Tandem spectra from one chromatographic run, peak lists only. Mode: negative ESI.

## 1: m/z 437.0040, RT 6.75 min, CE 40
164.9269,28  216.9917,10  232.9169,11  240.9911,11  252.9917,9  272.9999,16  288.9956,17  290.9854,26  300.9835,11  301.0188,9
302.9911,12  309.0012,12  316.9891,11  326.9892,12  336.9979,23  356.9899,26  369.2288,32  376.9937,52  391.1481,12  396.9998,47
417.0018,46  437.0067,100

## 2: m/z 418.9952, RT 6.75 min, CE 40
213.8322,100  216.9902,11  252.9926,13  264.9913,11  266.9898,12  271.0025,13  290.9908,23  294.9852,7  298.9966,13  300.9731,14
301.0129,10  302.9892,11  309.9891,10  314.9903,9  318.9872,21  330.9868,15  338.9941,46  350.9902,12  358.9909,55  370.9979,7
378.9908,63  398.9975,76

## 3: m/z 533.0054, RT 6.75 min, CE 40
59.0130,27  92.9955,24  120.0447,19  142.9939,28  217.7550,18  288.9916,28  300.9753,25  340.9858,34  349.0106,24  366.9838,22
369.0207,43  412.9886,26  433.0020,28  452.9963,60  465.3055,25  473.0063,38  487.3155,21  493.0069,67  513.0080,63  533.0133,100

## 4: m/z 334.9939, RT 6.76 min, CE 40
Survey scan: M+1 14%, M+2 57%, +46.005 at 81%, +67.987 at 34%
170.9890,7  178.9942,16  190.9943,5  199.0002,5  215.0676,45  216.9888,19  219.0085,5  226.9953,15  228.9891,49  240.9924,5
244.9835,17  246.9997,18  248.9986,12  254.9891,7  264.9934,16  266.9852,66  274.9930,24  286.9951,5  294.9867,60  301.0009,13
314.9937,100  319.9942,5

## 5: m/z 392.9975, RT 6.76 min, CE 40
125.0974,13  143.1068,17  187.0993,12  216.9259,10  216.9517,20  216.9921,9  240.9931,11  257.1575,12  264.9876,22  266.9904,14
278.9903,11  285.0013,11  292.9889,19  302.9848,18  306.9862,13  312.9888,29  324.9959,9  332.9957,28  347.1594,9  352.9940,53
372.9989,52  392.9976,100

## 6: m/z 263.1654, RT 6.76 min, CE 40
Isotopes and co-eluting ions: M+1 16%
160.0885,4  162.1042,3  194.0946,1  194.9895,1  202.9919,1  205.1593,5  215.0011,1  215.0295,1  217.1598,1  219.1750,7
223.0011,2  235.1700,5  242.9899,2  243.0147,1  245.1544,2  263.1652,100

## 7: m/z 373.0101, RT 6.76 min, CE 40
146.9603,34  174.9553,52  192.9911,18  208.9768,35  216.9885,33  225.0081,54  228.9923,17  264.9883,42  266.9866,78  283.0024,11
284.9993,18  286.9962,18  292.9893,37  300.9709,17  301.0140,15  304.9148,30  304.9878,13  312.9960,47  332.9949,59  352.9939,89
357.0140,100  358.9985,12

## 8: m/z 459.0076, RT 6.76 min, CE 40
68.9950,10  142.9927,10  216.2702,47  264.9912,14  274.9978,9  292.9883,11  300.9895,24  302.9886,23  306.9886,8  310.9962,8
338.9968,13  350.9927,19  352.9865,16  354.9870,18  358.9959,18  370.9954,9  372.9978,9  378.9974,29  399.0034,29  418.9986,36
439.0039,38  459.0059,100

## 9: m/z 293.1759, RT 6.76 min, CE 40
68.9951,14  89.0232,71  92.9956,18  96.9589,67  113.0975,21  130.9925,15  157.0108,51  178.9921,30  193.1596,30  204.9907,17
212.9985,15  216.9893,30  220.1466,34  221.1544,94  233.0050,32  236.1049,76  242.9896,23  244.9831,45  249.1892,17  252.9930,88
264.9937,25  272.9977,100

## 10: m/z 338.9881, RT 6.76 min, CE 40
92.9952,19  116.9960,18  202.9954,28  223.0023,20  230.9887,15  232.9852,14  238.9965,27  240.9917,18  250.9971,27  252.9912,15
259.0026,15  268.9856,15  271.0031,26  271.1960,22  278.9906,38  279.0134,29  288.9939,18  290.9853,91  298.9987,63  301.0005,13
318.9885,100  319.0189,24

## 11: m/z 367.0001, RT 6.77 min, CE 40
92.9948,6  116.9957,6  213.8268,17  213.8528,46  216.9911,5  238.9935,8  240.9887,20  259.0027,12  260.9984,5  266.9898,7
276.9926,8  278.9909,19  286.9995,13  290.9884,8  298.9952,7  300.9946,19  302.9901,4  306.9881,37  316.9884,6  326.9941,44
346.9998,57  366.9953,100

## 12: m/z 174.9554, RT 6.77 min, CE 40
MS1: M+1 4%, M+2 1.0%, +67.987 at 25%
118.9651,29  146.9602,100  174.9554,16

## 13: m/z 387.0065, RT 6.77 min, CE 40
112.9847,49  114.9897,23  223.0007,14  238.9965,14  239.0259,12  240.9913,24  250.9680,10  252.9920,17  259.0013,16  276.9900,15
278.9905,23  286.9955,17  290.9870,35  298.9952,12  300.9892,23  306.9886,27  316.9864,15  318.9867,24  326.9931,73  338.9948,22
346.9905,75  366.9932,100

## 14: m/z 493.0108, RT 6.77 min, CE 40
92.9953,10  112.9852,19  174.9563,15  190.2462,10  215.2178,68  215.2433,31  242.9914,11  276.9925,10  290.9903,10  300.9743,14
301.0097,22  324.9991,9  326.9865,14  362.9981,11  364.9898,18  372.9969,13  392.9958,29  412.9933,25  432.9987,36  453.0023,36
473.0052,32  493.0085,100

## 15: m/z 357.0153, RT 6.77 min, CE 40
92.9956,22  94.9795,12  116.9957,14  154.9941,10  192.9909,18  202.9947,23  215.1886,14  215.2249,36  221.0065,12  228.9907,12
238.9938,13  240.9928,51  266.9871,46  268.9891,45  276.9943,53  288.9883,42  290.9847,43  292.9826,40  296.9967,61  309.0013,22
316.9911,100  336.9994,95

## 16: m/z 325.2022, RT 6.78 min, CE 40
68.9949,7  92.9952,9  125.0970,7  171.1035,8  178.9938,8  183.0128,8  190.9945,12  201.1149,10  214.7997,41  214.8258,14
214.9948,9  216.9908,9  228.9920,15  245.0065,11  256.9829,20  264.9932,51  276.9897,19  284.9981,45  301.0047,14  304.9902,61
307.1960,11  325.2040,100

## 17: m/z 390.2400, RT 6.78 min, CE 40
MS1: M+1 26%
81.0189,1  100.0760,1  101.8785,1  175.0140,9  232.0866,1  248.1040,7  288.1729,1  300.9823,2  302.9887,1  305.1752,4
334.7639,1  350.0024,1  350.9946,1  369.9958,1  372.2291,7  390.2398,100

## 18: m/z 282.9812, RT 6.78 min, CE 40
92.9952,14  116.9956,18  166.9928,28  167.0080,6  178.9935,10  194.9887,18  199.0000,6  202.9941,15  211.0418,12  214.9918,23
215.1345,36  215.1627,29  216.9889,100  223.0016,18  234.9999,23  239.0374,10  242.9900,20  243.0116,8  254.9859,45  262.9972,43
268.0122,7  268.0366,28

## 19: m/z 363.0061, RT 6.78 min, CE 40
114.9890,14  130.9827,37  158.9778,84  190.9954,8  214.0067,19  214.0326,37  226.9691,26  228.9922,12  247.0027,7  252.9918,7
256.9890,10  262.9963,9  266.9896,9  283.0005,17  294.9837,8  301.0063,13  302.9926,51  314.9930,19  317.1779,7  322.9985,54
342.9955,44  363.0020,100

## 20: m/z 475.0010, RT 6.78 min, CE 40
59.9276,20  108.9904,19  112.9849,19  204.7978,20  212.7830,18  216.9930,21  247.0002,20  252.9918,22  288.9941,19  290.9893,29
300.9743,51  301.0167,34  326.9909,30  350.9930,22  354.9901,31  368.9867,27  374.9971,71  388.9927,18  394.9928,40  415.0009,92
434.9929,100  454.9974,96

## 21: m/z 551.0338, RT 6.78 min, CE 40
58.0581,21  112.9850,25  278.9157,28  288.9899,22  300.9895,100  326.9902,33  346.9953,34  367.0021,33  382.9933,26  387.0081,23
423.0072,21  430.9953,37  471.0016,19  511.0031,48  531.0193,32

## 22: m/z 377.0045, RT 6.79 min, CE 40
80.9641,51  104.9529,29  112.9851,9  240.9338,11  240.9881,20  245.1188,17  251.1685,11  252.9905,9  268.9885,14  273.1473,66
288.9888,21  290.9854,31  291.1953,22  295.2279,51  296.9962,9  309.0013,13  309.2074,100  316.9931,25  328.9891,16  331.1891,42
336.9999,32  356.9881,47

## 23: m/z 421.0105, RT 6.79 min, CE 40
92.9957,7  120.9617,11  148.9563,50  213.8576,100  216.9464,11  216.9919,8  264.9929,15  266.9886,10  284.9355,18  292.9867,11
300.9855,27  312.9962,16  314.9909,17  316.9865,9  320.9977,11  332.9985,12  334.9939,7  340.9941,26  352.9913,25  360.9991,22
380.9949,30  401.0030,40

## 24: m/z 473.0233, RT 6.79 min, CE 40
57.0647,6  92.9958,8  112.9864,6  146.9883,7  213.7746,100  266.9883,7  276.9929,8  278.9879,8  300.9892,31  304.9890,9
324.9959,16  326.9909,10  328.9859,10  344.9978,6  348.9922,11  352.9936,10  364.9856,12  366.9913,6  392.9933,19  412.9972,23
432.9964,28  453.0076,33

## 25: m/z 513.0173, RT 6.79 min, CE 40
90.9542,6  104.9540,22  110.9749,7  112.9846,31  213.7917,100  213.8166,17  240.9335,15  300.9768,23  324.9946,12  329.0037,10
377.1985,12  413.0060,10  427.2027,7  432.9960,10  452.9191,7  452.9966,21  473.0089,23  493.0119,26

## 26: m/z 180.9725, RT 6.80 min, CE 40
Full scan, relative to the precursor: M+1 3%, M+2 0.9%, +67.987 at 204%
101.0234,5  112.9846,100

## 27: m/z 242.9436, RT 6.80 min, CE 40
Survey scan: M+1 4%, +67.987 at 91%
118.9651,15  146.9602,75  174.9554,100

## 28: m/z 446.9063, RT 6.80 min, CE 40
146.9603,44  174.9554,100  215.2419,5  215.2684,7  242.9434,44  310.9306,6  406.9923,5  427.0009,6

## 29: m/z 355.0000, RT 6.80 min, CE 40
214.0326,48  216.9922,11  218.9860,8  228.9884,22  240.9930,11  243.1409,10  247.0025,12  264.9938,10  266.9907,47  268.9867,7
274.9992,16  286.9952,7  287.0938,8  287.1262,41  287.2279,9  294.9871,26  301.0015,14  306.9858,10  314.9934,91  326.9893,7
334.9989,50  354.9972,100

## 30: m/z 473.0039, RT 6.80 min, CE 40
92.9950,18  108.9899,13  240.9905,14  300.9796,39  314.9893,16  324.9934,26  326.9914,21  328.9863,28  344.9998,19  348.9945,25
352.9874,23  364.9908,29  367.0055,13  369.0002,16  385.0091,13  392.9893,37  412.9980,43  433.0009,56  453.0062,100

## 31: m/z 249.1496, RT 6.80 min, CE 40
112.9845,100  249.1490,5

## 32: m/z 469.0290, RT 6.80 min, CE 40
112.9856,28  214.0534,100  214.0912,39  216.9927,19  263.8443,19  264.9918,35  278.9898,18  290.9879,26  302.9891,29  309.0022,17
314.9906,19  320.9965,16  342.9827,24  344.9806,18  348.9976,26  352.9834,17  368.9904,33  388.9983,53  401.1992,20  408.9973,77
429.0024,63  448.9954,94

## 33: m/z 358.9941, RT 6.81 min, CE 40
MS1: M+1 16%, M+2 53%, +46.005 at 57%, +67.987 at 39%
112.9853,10  129.0158,13  202.9946,10  214.0507,91  222.9629,9  223.0002,9  240.9922,15  242.9874,12  250.9956,16  252.9882,26
268.9863,13  271.0041,11  272.9965,8  278.9880,9  288.9925,12  290.9850,94  292.9891,17  298.9969,14  300.9927,30  310.9961,13
318.9866,93  338.9937,100

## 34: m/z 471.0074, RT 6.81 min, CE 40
92.9953,17  108.9905,9  213.9543,89  213.9806,44  264.9937,10  266.9880,10  276.9907,12  301.0009,36  302.9884,9  304.9867,12
314.9904,21  340.9852,10  342.9832,10  350.9873,16  362.9872,9  364.9887,16  370.9924,16  390.9975,38  411.0032,29  431.0003,37
451.0074,37  471.0118,100

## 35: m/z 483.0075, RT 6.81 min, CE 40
84.8864,8  150.0585,6  214.0034,21  214.0291,100  216.9914,10  226.9967,7  290.0386,9  290.9898,12  300.9659,15  301.0051,20
314.9904,10  318.9836,8  342.9909,7  359.0031,9  362.9910,11  376.9872,10  382.9961,20  402.9865,16  423.0030,25  443.0018,25
462.9943,35  483.0009,73

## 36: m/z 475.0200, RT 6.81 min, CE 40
59.0766,18  68.9949,17  301.0062,38  324.9923,20  326.9890,44  328.9885,30  346.9958,35  350.9923,29  354.7460,19  354.9854,41
364.9863,20  368.9820,30  374.9935,61  394.9945,37  400.4258,19  414.9916,89  434.9953,100  455.0096,82

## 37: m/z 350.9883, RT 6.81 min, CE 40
116.9958,17  166.9940,17  178.9946,26  214.0524,59  214.0788,88  214.9937,21  216.9921,33  235.0011,18  240.9922,16  244.9882,27
250.9964,18  262.9963,26  264.9918,23  266.9893,25  271.0042,30  283.0063,17  286.9961,15  290.9930,100  300.9931,55  302.9919,59
310.9924,80  330.9926,95

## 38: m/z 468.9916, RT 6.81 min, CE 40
112.9855,30  216.9918,11  217.9509,52  264.9915,13  266.9893,11  301.0020,14  302.9910,14  305.0054,11  314.9878,9  340.9899,8
342.9805,10  348.9945,11  352.9887,9  368.9985,17  373.1207,10  380.9832,12  388.9949,22  400.9880,11  408.9975,35  428.9953,40
449.0031,42  468.9955,100

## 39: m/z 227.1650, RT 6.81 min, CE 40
86.9934,8  92.9948,4  102.9874,13  114.9878,15  130.9826,73  140.9947,14  142.9916,11  156.9904,4  158.9777,91  162.9995,7
166.9935,4  176.9963,5  178.9919,26  181.0734,9  187.0013,5  199.0001,5  206.9891,19  207.0080,8  227.1650,100

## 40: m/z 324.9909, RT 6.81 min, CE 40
68.9948,10  140.9961,10  171.1030,13  178.9933,10  183.0132,18  190.9942,18  209.0049,10  214.9936,10  216.9897,16  217.0105,14
228.9921,27  240.9910,10  244.9843,14  256.9821,35  264.9930,88  276.9882,36  284.9975,64  296.9961,11  300.9757,9  301.0097,8
304.9897,100  307.1935,14

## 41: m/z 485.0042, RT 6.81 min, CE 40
92.9955,10  112.9855,12  114.8638,9  150.0919,9  159.1988,9  216.9914,14  300.9815,35  309.0042,11  316.9878,11  340.9905,17
365.0085,13  376.9924,15  385.0002,12  404.9836,20  424.9996,32  445.0039,34  464.9971,44  469.5234,12  485.0077,100

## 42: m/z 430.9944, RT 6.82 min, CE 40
130.9837,14  158.9778,28  216.8833,16  216.9097,18  226.9683,15  228.9903,6  264.9923,7  266.9881,9  278.9873,6  282.9995,14
290.9911,7  302.9845,24  322.9967,6  330.9907,13  340.9885,8  342.9874,13  350.9936,33  364.9896,7  370.9921,33  390.9949,46
410.9911,43  430.9919,100

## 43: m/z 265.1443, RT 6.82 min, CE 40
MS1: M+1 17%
59.0131,7  96.9589,66  112.9857,5  178.9915,19  197.0038,5  214.9933,4  216.9888,44  221.1313,4  221.1543,100  224.9998,5
244.9827,44

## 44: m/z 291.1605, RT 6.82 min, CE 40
108.9906,4  112.9842,8  154.9940,5  160.0903,6  162.1063,5  166.9931,3  174.9573,3  187.0002,3  202.9927,9  204.9891,14
205.1628,6  219.1749,12  223.0002,8  235.1709,11  240.9893,8  242.9879,4  245.1575,5  250.9940,13  263.1655,68  270.9835,9
271.0092,9  291.1646,100

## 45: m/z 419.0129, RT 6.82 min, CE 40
92.9950,10  213.9786,100  216.9907,11  252.9911,10  262.9955,10  264.9906,9  266.9889,10  271.0016,13  272.9980,10  288.9919,11
290.9911,25  300.9765,10  301.0140,9  302.9897,14  309.9892,11  318.9845,19  338.9942,48  350.9922,15  358.9922,56  378.9937,70
390.9892,9  398.9998,56

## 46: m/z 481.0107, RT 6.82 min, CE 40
74.0801,8  144.9927,8  218.8566,9  231.9735,10  253.0156,10  255.2357,21  301.0029,32  312.9971,10  314.9918,9  333.0012,10
352.9956,14  354.9891,9  356.9869,9  360.9952,14  380.9865,16  390.9849,12  400.9958,36  420.9972,39  440.9978,48  452.0272,9
461.0069,46  481.0043,100

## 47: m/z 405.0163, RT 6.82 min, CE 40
204.9902,10  213.9931,100  228.9914,9  240.9922,18  260.9985,9  266.9883,14  268.9560,9  276.9932,23  278.9856,31  288.9914,10
290.9904,11  296.9999,19  300.9878,27  304.9857,14  314.9886,11  316.9887,17  324.9891,40  338.9984,8  344.9948,40  364.9936,68
384.9332,10  385.0024,62

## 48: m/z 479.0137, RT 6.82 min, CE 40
180.9932,21  264.9916,27  300.9826,72  302.9866,37  319.0030,30  331.0039,24  350.9868,26  352.9864,22  373.0002,23  378.9883,38
390.9864,23  399.0015,65  418.9965,70  439.0064,45  458.9954,100

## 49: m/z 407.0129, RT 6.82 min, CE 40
79.9568,15  92.9957,16  116.9956,12  146.9884,12  238.9972,13  240.9915,18  250.9949,13  252.9920,23  259.0025,12  266.9922,17
280.9860,16  286.9963,13  290.9911,50  307.0022,32  308.8232,13  318.9877,39  326.9932,66  338.9920,28  346.9909,94  366.9946,100
375.1897,12  387.0007,95

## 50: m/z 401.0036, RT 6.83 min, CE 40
112.9853,24  116.9956,12  178.9919,13  216.9913,27  228.9913,19  252.9891,13  264.9933,32  265.1475,14  266.9899,26  272.9956,12
280.9855,12  292.9875,18  294.9860,13  296.9979,16  301.0022,29  312.9908,19  314.9903,29  320.9950,45  340.9915,91  352.9889,26
360.9985,60  380.9952,100

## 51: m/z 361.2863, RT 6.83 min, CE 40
89.0232,26  92.9953,6  157.0111,22  221.1321,9  221.1574,9  236.1072,7  245.1945,8  247.2069,33  252.9877,21  254.9857,17
264.9918,4  271.0019,5  272.9996,16  280.9882,18  290.9901,12  292.9863,6  293.1803,7  294.9843,6  300.9968,47  320.9973,33
340.9939,45  361.2861,100

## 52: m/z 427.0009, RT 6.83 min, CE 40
86.9861,8  112.9846,38  154.9747,7  204.9914,9  214.9046,13  214.9294,56  222.9608,29  240.9920,10  288.9933,11  290.9523,15
290.9911,20  301.0041,9  318.9847,15  326.9926,19  338.9907,15  340.9912,16  346.9973,23  358.9977,10  366.9952,28  386.9988,35
406.9942,34  427.0002,100

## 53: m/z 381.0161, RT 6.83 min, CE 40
92.9953,16  116.9955,12  146.9608,13  174.9576,22  176.9616,19  213.9998,80  214.0258,27  228.9906,14  244.9855,12  252.9932,24
264.9933,21  266.9897,19  272.9981,12  290.9913,26  294.9841,15  300.9982,71  312.9940,16  313.2389,52  314.9911,22  321.0019,45
340.9921,100  360.9985,77

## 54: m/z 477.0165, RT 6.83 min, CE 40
78.9583,21  116.9070,13  152.9963,14  272.9966,13  288.9920,25  300.9974,100  302.9913,14  312.9891,12  320.9978,21  336.9962,19
356.9999,15  376.9944,52  396.9894,60  416.9952,42  437.0067,48  457.0024,66

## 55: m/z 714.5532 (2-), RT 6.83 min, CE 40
101.0226,10  112.1357,4  113.0225,7  119.0331,11  124.0993,4  129.7559,3  152.9937,4  161.0428,5  164.9296,3  179.0549,8
211.7267,3  214.9973,47  225.2210,10  255.2325,10  300.9940,14  441.2419,5  534.4896,16  552.5021,11  714.5540,100  724.8162,5

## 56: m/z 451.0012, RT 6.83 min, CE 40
110.9760,85  112.9852,21  178.9494,28  178.9648,53  247.0008,25  266.9875,22  278.9883,20  301.0047,38  302.9890,24  314.9922,28
316.9865,21  330.9872,31  340.9869,20  342.9881,26  346.9981,23  350.9953,56  364.9901,19  366.9926,26  370.9979,57  390.9935,95
411.0010,80  431.0050,100

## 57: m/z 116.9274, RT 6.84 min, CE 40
55.9089,55  93.8984,53  116.9286,100

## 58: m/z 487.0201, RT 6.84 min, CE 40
68.9593,10  68.9951,10  86.9866,9  112.9856,20  214.1779,42  214.2041,100  222.2752,10  301.0008,39  302.9892,18  322.9979,20
338.9896,16  340.9884,11  342.3270,10  343.0009,17  363.0078,9  366.9903,10  378.9960,11  386.9956,18  407.0005,26  426.9943,17
446.9967,19  467.0053,38

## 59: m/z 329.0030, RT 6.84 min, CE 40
90.9329,6  92.9952,6  137.0977,13  202.9932,7  214.9881,32  215.0133,7  218.9881,5  231.1025,4  238.9947,4  240.9888,37
242.9896,10  245.1180,8  248.9986,6  252.9918,4  260.9994,9  268.9831,35  288.9889,52  300.9751,6  301.0089,5  308.9976,48
311.2253,6  329.0038,100

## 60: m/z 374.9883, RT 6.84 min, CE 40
78.9584,13  102.9557,100  112.9860,20  170.9452,13  205.1622,15  217.9525,32  238.9311,28  240.9934,17  247.0006,13  266.9910,17
268.9895,16  274.9977,14  278.9911,17  295.0075,14  306.9885,17  307.1133,19  307.1966,18  314.9937,53  329.1725,27  334.9955,39
354.9920,62  359.0169,20

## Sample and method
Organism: Triticum aestivum
Mass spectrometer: Thermo Q Exactive HF-X Orbitrap
Run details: method: negative polarity, C18; strain: Zhengmai 7698; extract: 80% methanol; material: grain; chromatography: Reversed phase; Thermo Hypersil GOLD C18 (100 x 2.1mm, 1.9um); sample source: wheat grains
Title: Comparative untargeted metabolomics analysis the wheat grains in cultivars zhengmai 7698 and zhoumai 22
